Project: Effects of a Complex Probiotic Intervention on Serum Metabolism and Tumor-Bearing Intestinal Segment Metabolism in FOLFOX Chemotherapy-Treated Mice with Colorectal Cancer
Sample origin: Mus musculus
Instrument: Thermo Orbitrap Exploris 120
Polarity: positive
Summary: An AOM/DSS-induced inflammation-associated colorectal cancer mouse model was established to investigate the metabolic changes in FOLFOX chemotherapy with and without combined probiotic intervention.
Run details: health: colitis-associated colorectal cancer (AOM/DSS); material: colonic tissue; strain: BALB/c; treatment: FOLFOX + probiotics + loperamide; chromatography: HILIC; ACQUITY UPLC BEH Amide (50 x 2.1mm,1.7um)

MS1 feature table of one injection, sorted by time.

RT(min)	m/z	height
1.86	524.683	6.3e5
1.86	606.364	6.2e5
1.86	494.382	5.0e5
1.86	131.217	4.8e5
1.86	614.386	4.6e5
1.86	586.329	3.3e5
1.86	131.090	2.8e5
1.87	582.424	2.3e6
1.87	650.461	1.1e6
1.87	535.353	1.0e6
1.87	857.512	9.5e5
1.87	335.221	8.8e5
1.87	916.588	8.7e5
1.87	762.526	7.5e5
1.87	534.353	7.3e5
1.87	386.289	7.3e5
1.87	760.511	7.2e5
1.87	784.378	7.1e5
1.87	317.211	6.1e5
1.87	410.266	5.5e5
1.87	388.270	5.3e5
1.87	1071.732	4.8e5
1.87	526.429	4.4e5
1.87	131.345	3.0e5
1.88	1044.705	1.4e6
1.88	1043.701	1.2e6
1.88	496.180	9.9e5
1.88	547.159	9.0e5
1.88	706.378	7.8e5
1.88	307.074	3.5e5
1.89	468.368	3.0e6
1.89	1017.686	2.5e6
1.89	237.123	1.3e6
1.89	314.146	1.2e6
1.89	536.408	9.2e5
1.89	532.337	6.8e5
1.89	505.203	4.9e5
1.89	904.530	3.9e5
1.89	307.274	2.6e5
1.91	542.320	1.7e6
1.91	138.043	1.5e6
1.91	380.131	1.4e6
1.91	558.296	1.3e6
1.91	764.421	1.3e6
1.91	332.096	1.2e6
1.91	462.320	1.2e6
1.91	314.232	1.1e6
1.91	384.273	7.1e5
1.91	1003.666	6.1e5
1.91	342.177	5.3e5
1.91	788.360	4.0e5
1.91	1032.499	2.7e5
1.91	124.336	2.6e5
1.92	975.640	3.0e6
1.92	554.392	2.8e6
1.92	786.402	1.5e6
1.92	506.324	1.4e6
1.92	963.639	1.3e6
1.92	705.443	1.3e6
1.92	438.321	1.2e6
1.92	772.385	1.1e6
1.92	574.316	1.0e6
1.92	622.430	9.6e5
1.92	507.324	8.7e5
1.92	124.086	8.7e5
1.92	478.330	8.2e5
1.92	888.559	8.0e5
1.92	220.060	6.0e5
1.92	770.370	5.8e5
1.92	295.165	5.1e5
1.92	172.063	4.2e5
1.92	302.233	3.7e5
1.92	83.379	3.7e5
1.92	732.552	3.1e5
1.92	248.085	2.6e5
1.92	351.079	2.4e5
1.93	530.358	1.5e6
1.93	430.352	1.4e6
1.93	171.055	1.4e6
1.93	312.217	1.1e6
1.93	961.624	1.1e6
1.93	546.330	1.1e6
1.93	327.141	7.0e5
1.93	532.281	6.7e5
1.93	404.142	6.3e5
1.93	532.375	5.9e5
1.93	341.305	3.6e5
1.93	137.055	2.7e5
1.93	390.162	2.4e5
1.94	502.290	2.2e6
1.94	267.134	2.0e6
1.94	188.128	2.0e6
1.94	520.281	1.8e6
1.94	392.185	6.7e5
1.94	137.039	6.4e5
1.94	428.337	5.9e5
1.94	949.624	5.0e5
1.94	167.081	2.8e5
1.94	119.035	2.7e5
1.95	120.102	2.8e6
1.95	217.154	2.6e6
1.95	170.117	2.1e6
1.95	377.145	1.9e6
1.95	294.090	1.2e6
1.95	370.258	5.9e5
1.95	746.373	4.9e5
1.95	129.102	4.9e5
1.95	452.127	4.3e5
1.95	933.592	4.0e5
1.95	658.411	3.9e5
1.95	156.126	3.5e5
1.95	382.147	3.4e5
1.95	116.107	3.2e5
1.95	399.128	2.5e5
1.95	395.178	2.3e5
1.95	431.130	2.1e5
1.96	492.248	2.4e6
1.96	504.342	2.3e6
1.96	336.101	2.0e6
1.96	520.316	1.6e6
1.96	210.110	1.1e6
1.96	744.355	6.9e5
1.96	323.039	6.8e5
1.96	200.070	6.5e5
1.96	97.076	6.2e5
1.96	508.412	6.1e5
1.96	490.291	6.1e5
1.96	436.282	5.9e5
1.96	560.335	5.4e5
1.96	734.410	5.1e5
1.96	500.274	4.4e5
1.96	233.186	4.0e5
1.96	332.070	2.5e5
1.96	313.274	2.5e5
1.96	123.055	2.4e5
1.97	310.201	1.9e6
1.97	141.138	9.0e5
1.97	488.311	7.0e5
1.97	481.347	5.7e5
1.97	504.285	4.2e5
1.97	226.084	3.6e5
1.97	490.327	3.5e5
1.97	371.182	2.5e5
1.97	680.927	2.3e5
1.97	169.061	2.3e5
1.98	452.277	2.1e6
1.98	402.321	1.6e6
1.98	70.029	1.4e6
1.98	128.143	9.8e5
1.98	402.206	5.3e5
1.98	174.102	5.0e5
1.98	358.259	4.8e5
1.98	113.071	3.4e5
1.99	288.217	1.9e6
1.99	392.021	5.7e5
1.99	296.127	4.3e5
1.99	111.092	2.7e5
1.99	236.092	2.4e5
1.99	352.162	2.2e5
2.01	127.098	2.1e6
2.01	454.328	1.1e6
2.01	462.296	9.2e5
2.01	478.269	5.3e5
2.01	184.003	4.9e5
2.01	289.150	3.0e5
2.02	198.062	1.4e6
2.02	282.112	6.1e5
2.02	410.290	3.9e5
2.02	376.047	3.6e5
2.02	104.992	3.4e5
2.04	245.128	8.5e5
2.04	280.090	8.2e5
2.04	369.152	6.2e5
2.04	296.064	5.5e5
2.04	526.189	4.7e5
2.04	172.083	3.8e5
2.05	126.066	1.1e6
2.05	374.290	6.3e5
2.05	102.102	5.7e5
2.05	184.144	4.4e5
2.06	286.201	1.1e6
2.06	540.366	8.1e5
2.06	125.082	7.3e5
2.06	187.047	4.5e5
2.06	113.046	4.3e5
2.06	382.259	4.2e5
2.06	164.082	3.6e5
2.06	224.113	3.1e5
2.06	235.066	3.0e5
2.07	344.243	2.2e6
2.07	273.048	1.8e6
2.07	257.074	1.1e6
2.07	166.086	9.9e5
2.07	288.192	6.5e5
2.07	122.081	6.1e5
2.07	88.050	4.1e5
2.07	177.066	3.6e5
2.08	108.056	2.9e6
2.08	87.055	6.1e5
2.08	162.066	5.0e5
